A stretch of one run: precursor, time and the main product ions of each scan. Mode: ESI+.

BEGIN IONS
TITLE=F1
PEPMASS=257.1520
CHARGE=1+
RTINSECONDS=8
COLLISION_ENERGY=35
212.0950 100
END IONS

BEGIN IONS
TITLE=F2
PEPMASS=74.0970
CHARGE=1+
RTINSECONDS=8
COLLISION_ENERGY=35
74.0606 2
74.0971 100
74.1150 2
END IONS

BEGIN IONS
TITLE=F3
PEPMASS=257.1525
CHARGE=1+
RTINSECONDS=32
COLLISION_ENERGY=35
212.0950 100
END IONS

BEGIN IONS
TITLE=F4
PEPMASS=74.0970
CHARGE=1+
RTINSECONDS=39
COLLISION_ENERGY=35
61.8787 1
74.0971 100
END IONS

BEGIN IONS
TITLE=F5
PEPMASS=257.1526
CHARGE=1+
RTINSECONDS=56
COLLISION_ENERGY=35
194.1181 3
194.1376 3
212.0949 100
240.1432 2
END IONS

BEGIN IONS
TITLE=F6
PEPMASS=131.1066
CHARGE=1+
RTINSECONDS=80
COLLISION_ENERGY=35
69.8429 50
86.0971 100
111.7864 55
END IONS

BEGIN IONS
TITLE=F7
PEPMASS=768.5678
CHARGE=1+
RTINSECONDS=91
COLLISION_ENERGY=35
57.0706 4
184.0733 11
263.0464 13
319.1092 58
375.1715 100
431.2350 3
END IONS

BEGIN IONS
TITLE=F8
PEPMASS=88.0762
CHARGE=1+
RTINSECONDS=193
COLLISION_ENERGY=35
66.5844 10
67.8756 11
72.0815 100
END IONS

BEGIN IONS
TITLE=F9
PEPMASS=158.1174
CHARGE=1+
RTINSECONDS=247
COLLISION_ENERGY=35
112.0758 1
158.1174 100
END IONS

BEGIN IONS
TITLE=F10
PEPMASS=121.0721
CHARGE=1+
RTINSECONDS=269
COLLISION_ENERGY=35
53.9981 10
61.0405 24
62.0438 24
63.0579 12
86.9987 11
100.0246 100
118.0350 95
END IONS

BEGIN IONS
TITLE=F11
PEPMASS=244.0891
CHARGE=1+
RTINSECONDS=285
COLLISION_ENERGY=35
123.0534 51
139.8877 22
198.0413 28
198.1134 81
226.1065 36
226.1820 36
244.0899 100
END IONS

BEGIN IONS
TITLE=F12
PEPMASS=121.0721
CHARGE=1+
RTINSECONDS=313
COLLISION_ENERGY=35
59.9063 10
82.0142 10
100.0248 100
118.0351 95
END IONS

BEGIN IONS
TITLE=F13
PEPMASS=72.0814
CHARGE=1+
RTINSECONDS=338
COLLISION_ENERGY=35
53.0395 2
55.0550 5
56.0503 5
57.0581 28
72.0814 100
END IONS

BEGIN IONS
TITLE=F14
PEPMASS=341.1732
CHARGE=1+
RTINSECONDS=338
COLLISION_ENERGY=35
212.0950 100
END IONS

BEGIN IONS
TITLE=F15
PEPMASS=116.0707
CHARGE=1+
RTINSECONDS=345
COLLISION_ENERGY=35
70.0658 100
116.0708 46
END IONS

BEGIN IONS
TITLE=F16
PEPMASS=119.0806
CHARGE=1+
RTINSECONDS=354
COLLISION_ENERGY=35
71.0691 4
72.0725 76
73.0758 100
119.0810 86
END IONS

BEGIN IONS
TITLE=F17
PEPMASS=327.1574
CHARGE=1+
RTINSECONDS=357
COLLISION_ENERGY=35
212.0949 100
END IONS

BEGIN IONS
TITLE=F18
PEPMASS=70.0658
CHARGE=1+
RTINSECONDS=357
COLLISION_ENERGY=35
68.0502 1
70.0658 100
END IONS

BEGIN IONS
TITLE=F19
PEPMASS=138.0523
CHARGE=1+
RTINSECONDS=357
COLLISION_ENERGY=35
61.6571 1
66.4667 1
66.5423 1
68.6065 1
70.3937 1
82.5697 1
123.8532 1
136.3351 1
138.0546 100
END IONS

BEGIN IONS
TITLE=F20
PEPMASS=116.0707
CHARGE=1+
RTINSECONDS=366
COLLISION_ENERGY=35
70.0658 100
116.0709 48
END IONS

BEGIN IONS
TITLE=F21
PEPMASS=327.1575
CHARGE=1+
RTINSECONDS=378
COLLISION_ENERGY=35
212.0948 100
END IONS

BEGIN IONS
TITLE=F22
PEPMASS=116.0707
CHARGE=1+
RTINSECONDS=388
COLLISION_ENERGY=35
70.0658 100
116.0708 45
END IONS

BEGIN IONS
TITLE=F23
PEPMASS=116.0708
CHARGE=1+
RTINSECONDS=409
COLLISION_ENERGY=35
70.0658 100
116.0708 45
END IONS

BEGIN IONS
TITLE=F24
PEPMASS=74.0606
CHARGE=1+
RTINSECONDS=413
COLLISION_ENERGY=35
50.6136 76
57.2838 78
66.3346 92
70.8520 100
END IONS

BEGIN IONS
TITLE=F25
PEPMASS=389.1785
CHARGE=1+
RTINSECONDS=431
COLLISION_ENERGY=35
86.0968 3
104.1073 100
124.9998 5
184.0732 7
258.1099 42
END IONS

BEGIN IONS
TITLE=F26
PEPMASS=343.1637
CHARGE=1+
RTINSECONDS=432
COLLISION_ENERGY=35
90.0554 4
132.0767 28
212.0949 100
END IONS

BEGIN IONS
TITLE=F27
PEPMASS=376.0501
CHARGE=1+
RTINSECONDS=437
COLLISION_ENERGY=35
126.0220 100
END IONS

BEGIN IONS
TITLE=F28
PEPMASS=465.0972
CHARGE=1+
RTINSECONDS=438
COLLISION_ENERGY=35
90.0554 50
126.0220 100
215.0697 2
251.0368 4
END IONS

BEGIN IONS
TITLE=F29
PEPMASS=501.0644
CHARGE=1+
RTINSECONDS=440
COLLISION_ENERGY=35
126.0220 100
251.0365 4
END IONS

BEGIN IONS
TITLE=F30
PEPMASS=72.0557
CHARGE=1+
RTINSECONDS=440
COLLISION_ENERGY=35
52.1086 100
56.7054 97
64.1559 98
68.1700 83
END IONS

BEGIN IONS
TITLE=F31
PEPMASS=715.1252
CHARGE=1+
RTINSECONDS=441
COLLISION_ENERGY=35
90.0557 4
125.9859 2
126.0219 100
215.0695 4
243.8379 2
251.0365 90
END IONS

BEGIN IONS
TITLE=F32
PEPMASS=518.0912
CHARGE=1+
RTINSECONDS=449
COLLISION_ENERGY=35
126.0220 100
251.0365 21
END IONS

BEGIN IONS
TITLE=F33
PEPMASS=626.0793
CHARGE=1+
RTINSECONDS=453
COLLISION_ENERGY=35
126.0220 100
251.0366 33
251.0597 3
END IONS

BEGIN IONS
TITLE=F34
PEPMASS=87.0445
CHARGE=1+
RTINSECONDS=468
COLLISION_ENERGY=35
69.0342 1
69.0535 2
70.0375 33
87.0446 100
END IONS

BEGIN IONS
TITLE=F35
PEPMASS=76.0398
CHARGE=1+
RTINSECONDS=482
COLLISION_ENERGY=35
58.0658 3
76.0399 100
END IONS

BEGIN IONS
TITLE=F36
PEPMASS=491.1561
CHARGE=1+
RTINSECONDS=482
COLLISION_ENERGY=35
86.0970 5
124.9997 3
184.0733 100
END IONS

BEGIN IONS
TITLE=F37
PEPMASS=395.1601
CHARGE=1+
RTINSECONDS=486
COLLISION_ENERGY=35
86.0969 4
184.0733 100
END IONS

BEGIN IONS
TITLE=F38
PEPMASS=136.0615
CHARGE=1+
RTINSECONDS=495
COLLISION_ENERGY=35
74.0243 82
75.0276 35
76.0311 89
89.0432 78
90.0465 100
118.0412 29
136.0621 62
END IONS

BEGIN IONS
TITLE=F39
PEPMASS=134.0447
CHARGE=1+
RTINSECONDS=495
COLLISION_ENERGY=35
70.0293 3
74.0243 100
88.0398 89
116.0344 15
134.0447 11
END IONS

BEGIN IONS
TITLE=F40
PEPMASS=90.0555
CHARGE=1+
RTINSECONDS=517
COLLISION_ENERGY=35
58.0661 14
71.9474 12
72.0815 100
END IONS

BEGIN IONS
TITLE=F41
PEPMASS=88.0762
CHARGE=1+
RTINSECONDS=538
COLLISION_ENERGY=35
51.6463 10
72.0815 100
END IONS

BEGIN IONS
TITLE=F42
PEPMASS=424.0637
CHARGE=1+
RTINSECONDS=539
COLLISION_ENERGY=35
142.0264 100
END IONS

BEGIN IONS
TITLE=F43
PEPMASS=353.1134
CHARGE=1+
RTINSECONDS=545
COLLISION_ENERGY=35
212.0949 100
END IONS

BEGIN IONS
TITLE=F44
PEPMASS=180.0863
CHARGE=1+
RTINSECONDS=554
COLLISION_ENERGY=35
50.9447 46
56.9655 55
73.0285 56
97.0290 59
110.0604 100
116.0025 70
138.0555 77
144.0659 71
END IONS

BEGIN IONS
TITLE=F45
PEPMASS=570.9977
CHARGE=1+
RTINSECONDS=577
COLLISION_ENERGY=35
97.0288 12
136.0617 100
178.0722 28
214.0725 9
232.0828 37
250.0934 11
298.8961 11
316.9070 39
376.9074 16
388.0505 14
433.9508 9
450.0045 10
468.0164 34
529.9719 14
END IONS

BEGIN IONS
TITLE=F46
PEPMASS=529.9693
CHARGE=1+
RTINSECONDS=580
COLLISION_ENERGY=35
97.0288 32
136.0618 100
178.0724 24
200.9324 21
214.0720 7
216.9871 8
232.0828 27
250.0932 15
280.8982 12
296.9539 11
298.8958 9
316.9070 29
388.0500 13
468.0168 22
END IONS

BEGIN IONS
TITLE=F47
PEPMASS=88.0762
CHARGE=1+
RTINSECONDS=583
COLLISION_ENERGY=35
57.8491 12
66.1115 13
72.0815 100
75.8228 12
82.4581 12
84.1283 11
END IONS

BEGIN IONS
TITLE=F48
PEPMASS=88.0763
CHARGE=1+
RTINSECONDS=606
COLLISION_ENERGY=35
50.4038 11
50.8828 11
52.9366 11
53.4627 11
53.6642 11
72.0813 100
END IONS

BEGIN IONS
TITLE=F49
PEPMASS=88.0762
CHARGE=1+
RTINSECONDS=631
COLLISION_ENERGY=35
52.3822 12
72.0816 100
83.4225 17
END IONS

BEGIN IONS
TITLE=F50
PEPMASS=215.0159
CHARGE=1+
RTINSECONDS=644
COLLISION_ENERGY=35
65.0521 17
86.9409 18
90.0920 21
91.0950 24
215.0167 100
END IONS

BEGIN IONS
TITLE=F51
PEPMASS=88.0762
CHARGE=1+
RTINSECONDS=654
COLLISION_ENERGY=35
59.3731 17
72.0814 100
END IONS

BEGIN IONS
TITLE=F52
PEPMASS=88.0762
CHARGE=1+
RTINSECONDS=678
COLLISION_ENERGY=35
53.2587 11
54.9211 12
57.3024 11
62.1736 13
67.3337 13
67.9217 13
72.0814 100
END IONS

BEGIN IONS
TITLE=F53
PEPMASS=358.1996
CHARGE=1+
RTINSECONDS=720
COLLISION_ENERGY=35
212.0948 100
END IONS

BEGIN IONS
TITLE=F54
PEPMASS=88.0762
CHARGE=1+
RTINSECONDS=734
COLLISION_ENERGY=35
51.5382 13
51.9590 16
53.4376 13
59.1640 12
61.7692 15
72.0815 100
END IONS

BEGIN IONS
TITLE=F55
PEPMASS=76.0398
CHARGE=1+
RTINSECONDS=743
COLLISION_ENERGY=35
64.2799 87
64.3939 100
67.3533 88
END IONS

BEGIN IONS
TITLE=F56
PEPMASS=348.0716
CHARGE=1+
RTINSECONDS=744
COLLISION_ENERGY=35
200.0364 53
205.0912 48
238.0523 100
345.6553 58
END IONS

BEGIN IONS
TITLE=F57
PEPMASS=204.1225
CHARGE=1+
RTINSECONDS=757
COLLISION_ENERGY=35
59.2960 81
67.1481 75
75.6058 78
82.7457 92
88.5420 85
105.4801 84
121.0867 100
122.1967 89
END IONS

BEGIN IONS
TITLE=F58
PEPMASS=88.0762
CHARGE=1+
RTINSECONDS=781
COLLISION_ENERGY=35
51.1586 13
65.4566 14
72.0815 100
74.0380 15
END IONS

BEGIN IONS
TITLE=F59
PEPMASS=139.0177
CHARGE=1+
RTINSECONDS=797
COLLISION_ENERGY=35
56.9655 100
97.9916 9
116.0028 11
121.0098 7
134.0130 7
END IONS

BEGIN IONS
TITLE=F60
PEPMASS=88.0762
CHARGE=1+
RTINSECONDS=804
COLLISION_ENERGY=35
50.7196 12
53.3025 17
72.0815 100
85.0678 15
END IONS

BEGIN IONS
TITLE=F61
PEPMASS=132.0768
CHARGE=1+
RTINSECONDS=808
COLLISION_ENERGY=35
86.0606 41
86.0969 89
90.0557 73
132.0773 100
END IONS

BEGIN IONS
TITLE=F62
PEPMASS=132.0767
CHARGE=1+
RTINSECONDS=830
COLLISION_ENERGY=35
86.0608 49
86.0975 79
90.0558 67
106.1417 24
132.0775 100
END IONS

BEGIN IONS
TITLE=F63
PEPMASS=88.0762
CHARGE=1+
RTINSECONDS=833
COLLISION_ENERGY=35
65.6994 15
72.0814 100
END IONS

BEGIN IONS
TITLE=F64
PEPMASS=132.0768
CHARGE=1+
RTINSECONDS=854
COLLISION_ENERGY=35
60.0146 27
86.0606 82
86.0972 100
90.0555 91
114.0554 43
132.0770 62
END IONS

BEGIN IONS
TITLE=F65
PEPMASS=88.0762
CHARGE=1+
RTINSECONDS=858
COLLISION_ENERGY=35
60.3871 15
64.2428 15
67.3746 17
71.2528 16
72.0814 100
END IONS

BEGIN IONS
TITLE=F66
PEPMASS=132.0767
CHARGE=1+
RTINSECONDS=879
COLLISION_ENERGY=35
86.0607 23
86.0971 100
90.0558 97
114.0554 37
132.0772 40
END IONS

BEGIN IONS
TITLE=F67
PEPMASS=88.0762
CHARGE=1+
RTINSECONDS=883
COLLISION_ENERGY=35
64.2640 17
64.4047 17
69.9668 17
72.0814 100
81.0548 16
END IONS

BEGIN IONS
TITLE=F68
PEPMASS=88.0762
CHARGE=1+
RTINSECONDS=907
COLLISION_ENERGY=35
72.0815 100
END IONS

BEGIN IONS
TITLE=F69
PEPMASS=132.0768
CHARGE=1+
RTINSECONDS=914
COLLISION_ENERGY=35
69.0342 26
86.0611 29
86.0975 100
90.0560 32
132.0775 59
END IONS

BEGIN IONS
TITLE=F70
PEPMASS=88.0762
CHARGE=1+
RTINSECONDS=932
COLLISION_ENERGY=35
58.1152 12
66.1375 13
72.0815 100
74.1648 14
END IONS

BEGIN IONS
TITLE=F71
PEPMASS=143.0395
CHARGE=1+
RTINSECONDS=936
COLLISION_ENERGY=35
97.0081 17
120.0238 100
143.0397 3
END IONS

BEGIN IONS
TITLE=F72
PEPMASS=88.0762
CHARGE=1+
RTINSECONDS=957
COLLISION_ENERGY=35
60.2372 17
64.3112 16
67.2517 17
72.0816 100
75.2791 17
END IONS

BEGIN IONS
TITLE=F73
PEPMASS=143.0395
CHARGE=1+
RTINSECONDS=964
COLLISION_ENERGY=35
97.0079 17
98.0610 3
102.0135 3
120.0238 100
143.0400 3
END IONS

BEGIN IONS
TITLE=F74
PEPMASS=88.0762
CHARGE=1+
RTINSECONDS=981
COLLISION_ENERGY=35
72.0815 100
79.5435 19
END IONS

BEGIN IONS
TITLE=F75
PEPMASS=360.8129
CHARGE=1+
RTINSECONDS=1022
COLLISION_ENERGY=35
160.9013 16
176.8754 100
END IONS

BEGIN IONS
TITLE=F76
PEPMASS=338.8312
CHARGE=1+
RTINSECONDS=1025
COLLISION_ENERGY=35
94.9301 5
176.8753 100
END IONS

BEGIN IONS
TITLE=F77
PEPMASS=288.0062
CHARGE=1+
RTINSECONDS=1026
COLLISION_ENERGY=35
62.0853 24
119.0855 31
178.8827 25
235.0416 23
243.9821 100
259.7209 28
END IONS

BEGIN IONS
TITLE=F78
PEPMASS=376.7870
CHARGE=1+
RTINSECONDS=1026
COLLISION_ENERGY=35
176.8754 100
END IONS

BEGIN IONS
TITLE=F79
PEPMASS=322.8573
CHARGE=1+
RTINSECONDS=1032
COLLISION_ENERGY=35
94.9302 5
160.9014 100
176.8754 52
END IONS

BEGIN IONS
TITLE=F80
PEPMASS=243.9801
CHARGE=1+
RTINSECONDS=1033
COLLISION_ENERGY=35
54.6704 90
57.3518 82
84.7871 83
96.5649 91
105.6268 97
108.5774 86
115.1772 100
141.0990 84
144.9676 86
END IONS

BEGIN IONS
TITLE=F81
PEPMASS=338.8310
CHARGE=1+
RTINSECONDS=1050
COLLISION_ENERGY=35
94.9303 4
160.9026 3
176.8754 100
END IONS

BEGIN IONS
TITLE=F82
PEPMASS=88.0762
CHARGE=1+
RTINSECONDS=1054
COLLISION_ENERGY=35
59.1995 13
64.7484 15
72.0816 100
78.3986 17
79.4632 15
END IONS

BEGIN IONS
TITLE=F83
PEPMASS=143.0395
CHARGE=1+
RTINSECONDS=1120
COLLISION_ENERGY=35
78.9976 3
97.0081 20
98.0606 3
102.0132 3
120.0239 100
END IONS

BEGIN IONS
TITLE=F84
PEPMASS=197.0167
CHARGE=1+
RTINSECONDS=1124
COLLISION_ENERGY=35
51.9000 3
132.9663 8
150.9771 18
168.9875 7
174.0011 98
174.9849 100
189.2356 4
192.0120 7
END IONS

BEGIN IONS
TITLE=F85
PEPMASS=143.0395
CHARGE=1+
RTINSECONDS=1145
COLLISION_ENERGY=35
78.9979 3
97.0081 14
102.0136 2
120.0238 100
143.0396 3
END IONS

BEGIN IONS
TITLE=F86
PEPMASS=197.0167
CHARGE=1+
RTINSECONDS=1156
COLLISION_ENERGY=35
102.9187 4
132.9663 10
150.9771 13
161.8408 4
168.9879 9
174.0010 100
174.9850 85
192.0122 8
END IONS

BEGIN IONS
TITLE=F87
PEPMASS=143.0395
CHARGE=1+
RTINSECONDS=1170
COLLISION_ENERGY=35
97.0081 16
98.0608 2
102.0137 2
119.9889 3
120.0238 100
143.0402 3
END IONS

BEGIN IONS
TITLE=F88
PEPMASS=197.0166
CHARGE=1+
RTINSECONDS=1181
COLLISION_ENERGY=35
132.9662 9
137.0737 4
150.9769 13
168.9878 11
174.0010 99
174.9850 100
178.1278 4
192.0118 6
END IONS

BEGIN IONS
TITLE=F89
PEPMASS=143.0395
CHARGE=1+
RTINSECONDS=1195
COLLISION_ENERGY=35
60.9870 2
78.9976 3
97.0080 16
98.0611 3
102.0138 3
120.0238 100
143.0399 4
END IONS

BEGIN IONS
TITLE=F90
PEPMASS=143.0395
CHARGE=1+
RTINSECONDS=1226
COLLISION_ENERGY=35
97.0082 19
102.0134 2
108.0052 2
120.0238 100
143.0401 3
END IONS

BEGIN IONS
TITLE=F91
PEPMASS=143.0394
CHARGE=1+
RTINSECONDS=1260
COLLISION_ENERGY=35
97.0080 17
102.0137 3
119.9902 2
120.0238 100
143.0397 3
END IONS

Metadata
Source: Mus musculus
Acquired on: Thermo Q Exactive Orbitrap
Health: normal pregnancy (euglycemic)
Time: embryonic day 15
Genotype: wild type dam
Material: fetal brain
Treatment: 13C-glucose infusion of dam for 3 hours
This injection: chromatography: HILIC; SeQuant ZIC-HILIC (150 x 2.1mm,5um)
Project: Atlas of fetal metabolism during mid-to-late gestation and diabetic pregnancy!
